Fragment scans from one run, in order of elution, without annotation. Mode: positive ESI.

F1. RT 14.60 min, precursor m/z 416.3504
mz: 122.070 150.063 151.070 152.074 152.109 191.100 213.030 219.140 250.169 388.319
RelativeIntensity: 12 17 100 21 7 13 9 11 6 6

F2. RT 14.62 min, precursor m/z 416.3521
mz: 149.093 150.063 151.070 152.075 164.079 168.084 191.101 192.109 206.126 416.354
RelativeIntensity: 4 18 100 15 5 4 20 6 7 17

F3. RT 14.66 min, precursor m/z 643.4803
mz: 321.234 321.274 363.243 364.240 365.259 503.333 596.765 641.302 641.494 641.577
RelativeIntensity: 18 9 29 9 9 6 7 7 100 6

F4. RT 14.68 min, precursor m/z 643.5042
mz: 115.070 321.231 322.241 323.250 363.236 364.242 365.254 634.364 641.493 643.505
RelativeIntensity: 6 30 10 13 18 10 9 7 64 100

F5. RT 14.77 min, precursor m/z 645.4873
mz: 191.132 223.084 509.068 522.679 566.430 578.484 642.591 643.482 643.516 645.495
RelativeIntensity: 11 10 10 11 10 10 14 73 69 100

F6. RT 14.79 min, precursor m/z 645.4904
mz: 133.086 209.016 349.210 361.232 397.209 408.222 430.259 540.258 643.478 643.571
RelativeIntensity: 34 29 34 32 30 32 32 35 100 33

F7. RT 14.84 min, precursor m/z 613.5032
mz: 198.133 307.111 315.196 321.230 332.283 401.142 610.038 610.393 611.413 613.502
RelativeIntensity: 10 8 10 14 9 9 9 10 8 100

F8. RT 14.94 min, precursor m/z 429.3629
mz: 107.083 136.085 149.094 164.081 165.086 166.090 175.107 177.088 205.118 219.129
RelativeIntensity: 13 11 13 19 100 17 14 13 27 13

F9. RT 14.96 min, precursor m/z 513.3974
mz: 67.883 273.093 327.197 337.805 409.143 469.145 469.354 470.385 471.779 513.404
RelativeIntensity: 15 12 14 13 14 12 14 15 12 100

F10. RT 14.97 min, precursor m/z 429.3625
mz: 135.074 149.093 165.086 166.088 173.093 191.099 205.123 215.128 427.312 429.358
RelativeIntensity: 14 23 100 20 12 28 19 14 16 15

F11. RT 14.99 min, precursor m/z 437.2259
mz: 50.974 100.971 119.945 137.125 174.982 251.181 255.080 393.157 435.205 437.222
RelativeIntensity: 18 15 13 15 13 13 15 15 30 100

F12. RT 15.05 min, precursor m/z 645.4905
mz: 123.119 162.051 228.031 273.128 343.259 643.088 643.401 643.475 643.773 645.493
RelativeIntensity: 15 12 12 12 14 13 15 26 14 100

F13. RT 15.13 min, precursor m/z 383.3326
mz: 111.045 186.113 187.117 188.120 199.117 200.119 213.131 368.299 369.313 383.333
RelativeIntensity: 5 8 69 5 14 8 7 12 5 100

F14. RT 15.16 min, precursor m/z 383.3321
mz: 157.077 187.118 188.128 199.114 200.127 313.060 343.218 368.312 369.314 383.332
RelativeIntensity: 4 51 9 6 9 4 4 9 4 100

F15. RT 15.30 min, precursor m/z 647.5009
mz: 162.127 325.047 351.252 451.811 466.784 481.068 643.448 645.424 645.494 647.505
RelativeIntensity: 11 13 13 12 12 12 16 22 35 100

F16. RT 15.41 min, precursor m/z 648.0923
mz: 380.230 409.248 438.780 467.315 525.841 632.439 641.948 643.651 645.482 648.089
RelativeIntensity: 17 17 19 17 21 18 30 16 40 100

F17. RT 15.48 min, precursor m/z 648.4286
mz: 133.083 157.106 197.118 396.209 438.779 447.272 525.352 583.886 589.408 648.426
RelativeIntensity: 12 14 11 12 11 18 12 18 13 100

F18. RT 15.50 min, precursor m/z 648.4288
mz: 351.245 438.281 496.326 516.331 525.337 579.495 603.369 645.507 645.908 648.430
RelativeIntensity: 24 17 14 12 13 16 13 14 14 100

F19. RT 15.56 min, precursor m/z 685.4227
mz: 133.082 151.068 309.922 333.110 413.195 441.345 534.331 683.100 683.188 685.429
RelativeIntensity: 5 5 6 5 5 5 5 5 5 100

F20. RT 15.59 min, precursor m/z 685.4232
mz: 142.930 220.074 285.293 399.139 430.286 617.410 667.809 683.169 683.432 685.427
RelativeIntensity: 4 5 4 4 5 5 4 5 5 100

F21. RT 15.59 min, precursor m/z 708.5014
mz: 383.135 495.256 496.269 551.321 552.324 607.381 608.386 663.436 664.443 705.549
RelativeIntensity: 15 100 31 75 42 89 51 73 43 19

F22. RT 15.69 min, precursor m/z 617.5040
mz: 321.235 322.240 323.244 337.676 343.199 362.270 383.132 492.874 615.497 617.503
RelativeIntensity: 73 18 11 5 9 6 5 5 5 100

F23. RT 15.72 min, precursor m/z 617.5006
mz: 85.022 94.020 147.161 321.123 321.235 321.307 322.240 323.234 615.460 617.505
RelativeIntensity: 3 3 3 3 83 3 28 4 3 100

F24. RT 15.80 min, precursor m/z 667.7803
mz: 230.975 283.257 322.188 328.246 368.239 400.746 599.228 632.907 646.440 665.456
RelativeIntensity: 71 100 75 67 72 75 63 65 65 85

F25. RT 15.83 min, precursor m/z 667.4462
mz: 186.120 331.220 342.246 401.251 446.947 610.477 662.463 664.732 665.530 667.441
RelativeIntensity: 10 14 11 9 10 11 12 10 12 100

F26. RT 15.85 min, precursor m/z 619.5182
mz: 251.820 314.175 321.232 323.250 324.259 481.237 617.330 617.428 617.506 619.517
RelativeIntensity: 6 5 22 42 11 6 7 6 7 100

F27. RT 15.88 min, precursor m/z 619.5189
mz: 217.813 319.255 323.247 324.255 481.252 539.995 584.071 616.666 617.429 619.521
RelativeIntensity: 4 5 80 14 5 3 3 3 6 100

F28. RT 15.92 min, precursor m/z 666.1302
mz: 270.120 322.224 409.269 438.785 463.333 467.327 496.842 505.327 611.401 663.438
RelativeIntensity: 73 65 100 88 68 71 65 66 65 76

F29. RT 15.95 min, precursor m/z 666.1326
mz: 213.255 313.200 342.221 371.240 380.744 423.168 438.312 467.296 662.628 664.488
RelativeIntensity: 62 65 68 100 64 62 65 89 62 69

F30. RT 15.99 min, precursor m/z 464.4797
mz: 130.164 170.186 192.166 226.944 310.346 363.044 380.396 395.170 442.437 464.478
RelativeIntensity: 8 9 8 10 9 10 10 11 9 100

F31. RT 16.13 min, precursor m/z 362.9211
mz: 90.977 109.067 139.035 158.959 162.013 178.089 191.039 226.081 226.947 329.155
RelativeIntensity: 22 13 12 100 13 15 13 12 28 14

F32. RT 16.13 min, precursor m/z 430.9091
mz: 90.974 127.114 158.961 226.950 242.270 261.163 294.179 325.204 373.208 429.305
RelativeIntensity: 8 8 100 57 7 8 8 7 7 11

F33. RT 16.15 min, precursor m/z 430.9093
mz: 90.976 121.107 158.961 226.949 227.020 261.122 294.941 302.131 362.227 429.331
RelativeIntensity: 17 7 100 31 6 7 10 6 7 8

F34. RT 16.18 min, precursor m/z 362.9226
mz: 90.973 146.102 148.086 158.963 185.142 210.002 226.949 268.292 315.181 361.348
RelativeIntensity: 15 9 9 100 9 16 62 11 9 10

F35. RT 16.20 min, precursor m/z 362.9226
mz: 158.962 167.990 185.898 226.947 227.951 243.174 273.007 283.745 360.347 361.153
RelativeIntensity: 100 15 9 42 11 9 9 10 13 9

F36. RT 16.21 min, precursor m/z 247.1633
mz: 107.059 124.086 125.087 148.085 149.090 165.110 166.113 189.108 206.130 230.140
RelativeIntensity: 19 100 10 49 5 18 3 5 3 2

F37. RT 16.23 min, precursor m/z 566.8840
mz: 90.975 144.074 158.962 159.972 166.085 168.108 177.111 226.949 227.949 261.945
RelativeIntensity: 13 14 53 5 7 6 10 100 11 5

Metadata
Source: Homo sapiens
Mass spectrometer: maXis
Study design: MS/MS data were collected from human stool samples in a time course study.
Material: stool
Method: maXis instrument, MS/MS
Project: Human Stool Study from Human Stool
Tags: Human, Time Course, Stool
Accession: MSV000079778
